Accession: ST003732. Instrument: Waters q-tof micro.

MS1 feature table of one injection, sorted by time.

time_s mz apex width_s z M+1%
542 1071.930 1.5e3 1 1 78
542 708.506 1.4e3 10 - -
542 877.725 1.4e3 2 - -
542 1066.975 3.4e3 3 1 65
542 1097.941 2.1e3 2 - -
543 993.883 7.5e3 4 1 79
543 1009.857 6.2e3 4 1 76
543 1029.955 2.4e3 5 1 73
543 1139.931 2.3e3 4 - -
543 1113.913 2.1e3 2 1 85
543 882.807 5.4e3 3 1 67
543 722.511 2.1e3 13 - -
543 903.736 2.0e3 3 1 58
543 288.922 1.4e3 6 - -
543 1120.036 1.3e3 2 1 100
544 991.941 1.6e3 3 - -
544 887.758 1.5e3 1 - -
544 1146.015 1.4e3 3 - -
544 1003.939 2.5e3 4 1 77
545 664.456 2.1e3 3 - -
545 1019.896 1.4e3 2 - -
545 967.868 7.9e3 3 1 64
545 983.841 7.2e3 4 1 74
546 664.462 2.3e3 4 - -
546 936.896 7.5e3 2 1 71
546 941.850 4.3e3 2 1 63
546 977.925 1.4e3 2 - -
546 957.825 4.7e3 2 1 68
548 1002.945 1.6e3 5 - -
549 997.851 1.4e3 3 - -
550 925.854 1.4e3 3 1 76
550 981.879 1.4e3 4 - -
550 976.925 2.6e3 4 - -
551 977.923 3.0e3 3 1 91
551 1044.987 2.1e3 1 - -
551 1147.034 4.0e3 4 1 86
551 1063.900 2.2e3 4 1 102
552 1125.974 2.6e3 3 1 76
552 1142.950 1.8e3 3 1 48
552 993.940 1.7e3 2 - -
